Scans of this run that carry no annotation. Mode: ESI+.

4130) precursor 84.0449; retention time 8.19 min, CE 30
{"mz": [55.0551, 56.0506, 56.9655, 71.9524, 84.0453],
 "RelativeIntensity": [6, 20, 1, 1, 100]}

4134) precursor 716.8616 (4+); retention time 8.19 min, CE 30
{"mz": [201.0878, 215.1024, 217.0813, 227.0664, 241.0828, 245.0760, 258.1088, 286.1058, 288.1177, 316.1151, 317.1147, 387.1510, 930.5344, 931.0192, 995.0339, 1038.5605, 1039.0736, 1082.0586, 1082.5734, 1146.0896, 1190.1160, 1190.6207],
 "RelativeIntensity": [22, 16, 19, 77, 15, 26, 20, 17, 31, 100, 14, 31, 13, 13, 12, 17, 12, 16, 16, 12, 18, 22]}

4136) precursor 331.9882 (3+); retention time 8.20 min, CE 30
{"mz": [84.0810, 98.9844, 140.1439, 141.1470, 169.0867, 315.2908, 371.3533, 371.8505, 372.3543, 427.9152, 428.4109, 464.4174, 490.4376, 576.5455, 603.5619, 604.5616, 629.5789, 715.6721, 716.6891, 717.6881, 741.6935, 742.6910],
 "RelativeIntensity": [2, 4, 100, 9, 2, 2, 2, 14, 5, 14, 7, 4, 2, 2, 19, 7, 3, 20, 9, 2, 5, 5]}

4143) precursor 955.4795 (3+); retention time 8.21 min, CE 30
{"mz": [227.0661, 245.0752, 258.1099, 288.1172, 316.1151, 317.1195, 387.1520, 388.1518, 967.5158, 1016.5370, 1017.0345, 1066.0831, 1082.0747, 1133.1078, 1145.5746, 1190.1061, 1190.6204, 1191.1296, 1239.6641, 1240.1610, 1240.6582, 1276.1771],
 "RelativeIntensity": [34, 13, 8, 21, 100, 12, 51, 9, 6, 10, 7, 5, 7, 11, 5, 10, 12, 9, 6, 8, 8, 7]}

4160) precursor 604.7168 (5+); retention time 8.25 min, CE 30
{"mz": [230.5953, 515.9147, 627.3173, 641.3168, 667.6722, 697.8668, 698.3567, 716.6860, 717.0137, 717.3598, 747.3912, 747.8954, 754.3973, 754.7118, 755.3809, 826.4266, 826.7646, 854.9501, 867.4380, 1015.8973],
 "RelativeIntensity": [23, 29, 33, 33, 35, 55, 38, 47, 57, 30, 33, 35, 36, 47, 32, 39, 27, 29, 100, 30]}

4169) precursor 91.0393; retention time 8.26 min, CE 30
{"mz": [58.0344, 59.0310, 65.0399, 70.0656, 72.0817, 73.0851, 77.0415],
 "RelativeIntensity": [4, 21, 3, 9, 100, 9, 8]}

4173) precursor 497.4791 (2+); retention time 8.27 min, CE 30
{"mz": [69.7817, 84.0819, 86.0969, 129.1023, 140.1438, 141.1466, 441.4157, 441.9175, 442.4202, 497.4744, 603.5524, 604.5599, 715.6777, 716.6863, 741.6881, 742.6912, 743.6846, 854.8177, 855.8142, 856.8265, 880.8212, 881.8387],
 "RelativeIntensity": [5, 3, 3, 3, 100, 7, 6, 2, 2, 6, 8, 2, 7, 2, 2, 21, 7, 25, 14, 2, 3, 2]}

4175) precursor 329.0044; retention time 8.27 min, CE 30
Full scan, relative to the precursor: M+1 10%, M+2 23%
{"mz": [59.0497, 59.9671, 70.9409, 73.9828, 89.0606, 98.9844, 113.0601, 123.0802, 133.0864, 139.0754, 174.9927, 176.9902, 300.8539],
 "RelativeIntensity": [1, 1, 2, 1, 6, 100, 2, 2, 2, 2, 6, 4, 1]}

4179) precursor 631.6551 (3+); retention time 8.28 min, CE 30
{"mz": [147.1125, 152.0570, 169.0973, 223.1549, 251.1509, 260.1156, 262.1407, 278.1252, 296.1341, 297.1371, 300.1178, 381.2257, 409.2233, 462.2600, 469.2575, 533.2910, 670.3640, 671.3527, 937.5135, 938.5278, 1185.1481, 1413.8737],
 "RelativeIntensity": [19, 20, 24, 22, 30, 36, 17, 36, 100, 19, 24, 23, 53, 25, 14, 16, 27, 13, 63, 23, 13, 15]}

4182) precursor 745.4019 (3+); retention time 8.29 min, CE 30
{"mz": [183.1493, 186.1233, 200.1035, 201.0872, 211.1454, 218.1140, 416.2144, 433.2109, 524.2776, 667.3174, 753.9054, 778.3744, 779.3793, 794.9246, 803.4335, 803.9339, 829.3944, 847.4056, 852.9834, 853.4747, 865.4257, 910.4982],
 "RelativeIntensity": [51, 23, 100, 72, 32, 37, 22, 22, 26, 25, 26, 66, 26, 29, 28, 29, 23, 22, 26, 27, 32, 27]}

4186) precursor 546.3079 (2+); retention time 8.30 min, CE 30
{"mz": [84.0811, 86.0969, 129.1022, 136.0756, 157.1334, 185.1280, 204.1340, 242.1870, 244.0926, 249.1616, 278.1157, 315.1310, 317.2164, 388.2530, 407.1586, 428.2180, 461.1663, 478.1948, 591.2778, 631.3443, 794.4024, 907.5024],
 "RelativeIntensity": [6, 100, 23, 14, 57, 31, 16, 5, 9, 7, 9, 17, 5, 5, 7, 5, 7, 14, 8, 8, 14, 6]}

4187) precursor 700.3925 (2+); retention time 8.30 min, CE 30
{"mz": [101.0716, 143.1187, 171.1127, 173.0918, 185.0925, 191.1029, 195.0780, 212.1029, 213.0882, 226.1535, 230.1152, 284.1242, 301.1511, 594.3979, 624.3773, 677.3987, 695.4114, 723.4300, 794.4684, 795.4845, 893.5327, 962.5687],
 "RelativeIntensity": [56, 87, 70, 32, 26, 99, 25, 27, 39, 41, 46, 33, 36, 31, 33, 27, 46, 32, 100, 26, 57, 34]}

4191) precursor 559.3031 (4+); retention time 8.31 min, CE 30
{"mz": [171.1131, 183.1494, 186.1237, 200.1037, 201.0872, 211.1452, 424.2114, 433.2108, 467.2490, 524.2842, 597.8212, 598.3206, 611.8147, 650.2980, 667.3288, 778.3800, 779.3902, 802.4241, 803.4382, 837.4416, 847.4133, 865.4304],
 "RelativeIntensity": [40, 64, 32, 81, 100, 43, 45, 37, 25, 30, 37, 31, 38, 26, 34, 62, 30, 40, 25, 26, 27, 43]}

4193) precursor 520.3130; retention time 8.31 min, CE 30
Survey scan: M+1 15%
{"mz": [50.9749, 70.0662, 71.0498, 73.0656, 75.0480, 86.0969, 87.0450, 88.0770, 89.0604, 103.0569, 110.0718, 114.0600, 115.0565, 117.0917, 129.1023, 133.0663, 158.0872, 159.0832, 202.1134, 203.1087, 209.1373, 350.6766],
 "RelativeIntensity": [1, 2, 3, 3, 1, 3, 2, 2, 6, 3, 4, 15, 100, 5, 2, 8, 9, 52, 2, 15, 2, 1]}

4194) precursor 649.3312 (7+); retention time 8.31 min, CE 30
{"mz": [312.1550, 357.1423, 412.1998, 440.1779, 490.3019, 568.3088, 637.3610, 699.3729, 750.4235, 783.4091, 798.7500, 800.4442, 804.1081, 804.4326, 804.7573, 805.0822, 856.4698, 856.9683, 857.4688, 902.5628, 1015.6208, 1206.1249],
 "RelativeIntensity": [29, 42, 32, 35, 50, 29, 27, 52, 41, 44, 32, 31, 61, 68, 31, 32, 91, 100, 52, 38, 30, 32]}

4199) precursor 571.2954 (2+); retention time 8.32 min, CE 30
{"mz": [86.0967, 97.7271, 143.1185, 171.1125, 175.1200, 201.1246, 202.1268, 229.1177, 230.1204, 232.1408, 300.1568, 425.2490, 442.2786, 443.2778, 628.3489, 629.3499, 743.3625, 744.3802, 842.4335, 843.4377, 913.4696, 914.4636],
 "RelativeIntensity": [11, 4, 17, 7, 6, 100, 7, 64, 5, 4, 28, 11, 36, 5, 46, 12, 46, 12, 20, 7, 27, 10]}

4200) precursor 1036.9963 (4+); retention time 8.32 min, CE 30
{"mz": [288.1175, 316.1151, 317.1140, 369.1381, 387.1526, 388.1519, 486.2157, 640.2641, 657.3044, 1016.5418, 1115.5400, 1171.5668, 1172.5944, 1176.8859, 1177.5609, 1186.5806, 1195.6259, 1209.5884, 1210.5865, 1266.6315, 1502.7140, 1672.3069],
 "RelativeIntensity": [19, 100, 12, 4, 74, 13, 10, 6, 9, 5, 5, 5, 4, 5, 5, 4, 4, 6, 5, 4, 4, 5]}

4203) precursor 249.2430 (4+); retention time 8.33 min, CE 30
{"mz": [84.0812, 140.1439, 141.1472, 157.0494, 161.0965, 204.1398, 245.7213, 302.2796, 302.7834, 351.3002, 358.3423, 358.8453, 371.3478, 371.8505, 464.4174, 465.4259, 490.4382, 576.5463, 577.5441, 602.5634, 603.5586, 604.5599],
 "RelativeIntensity": [3, 100, 8, 4, 3, 2, 4, 13, 5, 3, 18, 8, 2, 3, 26, 7, 5, 14, 6, 4, 6, 2]}

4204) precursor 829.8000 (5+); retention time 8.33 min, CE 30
{"mz": [288.1173, 298.1067, 316.1150, 317.1190, 387.1521, 388.1513, 486.2151, 1002.5143, 1016.5460, 1017.0574, 1035.1812, 1035.5226, 1058.2004, 1058.5195, 1058.8497, 1114.9181, 1115.2274, 1115.5447, 1115.8998, 1148.5615, 1153.2247, 1172.2733],
 "RelativeIntensity": [21, 6, 100, 13, 66, 12, 7, 6, 5, 7, 6, 7, 6, 8, 7, 6, 12, 7, 6, 7, 6, 6]}

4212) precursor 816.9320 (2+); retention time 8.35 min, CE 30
{"mz": [199.1087, 227.1016, 358.1946, 408.1972, 439.2423, 455.3074, 512.7728, 588.8296, 589.3313, 594.3154, 617.3638, 624.8510, 638.3391, 751.3996, 760.4031, 760.9010, 761.4028, 816.9308, 1230.6479, 1231.6312, 1258.6746, 1259.6493],
 "RelativeIntensity": [14, 41, 49, 11, 13, 12, 12, 14, 12, 13, 16, 14, 12, 12, 63, 57, 14, 100, 19, 14, 19, 16]}

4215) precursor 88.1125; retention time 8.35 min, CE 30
{"mz": [56.0502, 60.0817, 69.0707, 70.0661, 72.0451, 72.9988],
 "RelativeIntensity": [3, 3, 5, 100, 4, 11]}

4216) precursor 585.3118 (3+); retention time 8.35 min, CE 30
{"mz": [129.1023, 159.0756, 161.0926, 167.0821, 171.0749, 176.1069, 177.0864, 189.0872, 216.1353, 221.1295, 224.1033, 228.0984, 242.1122, 285.1581, 540.3093, 575.8488, 589.8337, 590.3367, 710.8983, 1150.6667, 1178.6738, 1179.6722],
 "RelativeIntensity": [69, 31, 34, 24, 38, 46, 93, 33, 28, 70, 35, 100, 41, 26, 35, 27, 66, 49, 35, 50, 65, 58]}

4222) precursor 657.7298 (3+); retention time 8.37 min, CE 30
{"mz": [171.1134, 199.1091, 226.1187, 233.1514, 330.2049, 677.9135, 678.4195, 713.4618, 713.9576, 785.4908, 798.9827, 799.4750, 799.9913, 800.4852, 807.4901, 807.9916, 808.4920, 812.4947, 813.0004, 821.4918, 821.9989, 898.5390],
 "RelativeIntensity": [36, 31, 27, 19, 46, 24, 24, 37, 21, 22, 25, 59, 35, 19, 100, 94, 40, 49, 40, 40, 28, 19]}

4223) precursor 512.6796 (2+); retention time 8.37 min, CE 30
{"mz": [86.0969, 88.0401, 90.0555, 91.0592, 97.7272, 98.0606, 104.0533, 129.1023, 146.0636, 161.0930, 174.0587, 184.1077, 212.1023, 218.0587, 315.1083, 327.1313, 374.1462, 402.1408, 430.1401, 487.1460, 543.5520, 691.2181],
 "RelativeIntensity": [16, 12, 92, 7, 12, 15, 54, 11, 100, 33, 62, 8, 44, 11, 42, 9, 8, 8, 15, 8, 8, 9]}

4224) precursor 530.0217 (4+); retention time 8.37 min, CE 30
{"mz": [152.7852, 154.0141, 157.2438, 159.8050, 161.0907, 176.1069, 190.0526, 221.1295, 223.9665, 230.1509, 257.1412, 266.1635, 268.1098, 285.1353, 463.9615, 656.3162, 824.4025],
 "RelativeIntensity": [22, 24, 20, 22, 27, 100, 33, 80, 20, 35, 28, 40, 26, 43, 22, 23, 24]}

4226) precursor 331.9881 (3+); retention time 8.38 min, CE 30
{"mz": [84.0812, 98.9844, 140.1439, 141.1470, 167.1068, 169.0865, 255.1239, 315.2917, 371.3539, 371.8504, 372.3532, 427.9151, 428.4106, 464.4179, 576.5456, 603.5619, 604.5628, 629.5765, 715.6897, 716.6884, 741.6918, 742.6867],
 "RelativeIntensity": [3, 4, 100, 10, 2, 7, 2, 2, 2, 12, 5, 14, 8, 4, 3, 18, 6, 3, 19, 8, 5, 5]}

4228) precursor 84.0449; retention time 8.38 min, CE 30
{"mz": [55.0551, 56.0506, 56.9655, 71.9524, 84.0453],
 "RelativeIntensity": [4, 19, 1, 1, 100]}

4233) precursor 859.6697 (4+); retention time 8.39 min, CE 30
{"mz": [245.0761, 288.1178, 316.1152, 317.1203, 387.1523, 790.3306, 919.3807, 920.3801, 984.4938, 984.8370, 985.1635, 1017.5224, 1017.8568, 1018.4507, 1019.4424, 1117.5265, 1159.6011, 1160.0845, 1160.6085, 1246.5654, 1247.5637, 1374.6854],
 "RelativeIntensity": [16, 21, 100, 15, 50, 13, 20, 12, 16, 15, 12, 13, 10, 23, 13, 13, 15, 19, 14, 21, 13, 10]}

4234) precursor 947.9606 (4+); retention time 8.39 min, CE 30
{"mz": [288.1176, 301.1508, 316.1151, 317.1196, 387.1522, 388.1519, 700.3338, 814.3865, 943.4272, 1014.4487, 1015.4535, 1102.5446, 1135.5608, 1143.5110, 1144.5040, 1272.5502, 1273.5349, 1336.6672, 1337.1702, 1371.6296, 1372.6381, 1600.7446],
 "RelativeIntensity": [20, 12, 100, 13, 57, 9, 7, 9, 9, 10, 7, 10, 8, 8, 7, 13, 11, 7, 7, 11, 9, 7]}

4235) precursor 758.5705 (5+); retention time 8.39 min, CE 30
{"mz": [288.1168, 298.1062, 301.1503, 316.1147, 317.1193, 369.1366, 387.1521, 388.1521, 700.3338, 814.3889, 815.3713, 943.4177, 1002.1616, 1002.5084, 1016.5589, 1034.8606, 1035.1722, 1035.5143, 1058.2004, 1058.5260, 1058.8529, 1096.5300],
 "RelativeIntensity": [23, 7, 17, 100, 13, 7, 51, 10, 11, 12, 9, 7, 11, 12, 8, 9, 10, 10, 8, 14, 9, 7]}

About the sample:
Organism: Homo sapiens
Instrument: Agilent 6545 QTOF
Extract: 80% methanol
Strain: MDA-MB-231
Genotype: KDM2B knockdown (shKDM2B)
Material: breast cancer cells
Sample: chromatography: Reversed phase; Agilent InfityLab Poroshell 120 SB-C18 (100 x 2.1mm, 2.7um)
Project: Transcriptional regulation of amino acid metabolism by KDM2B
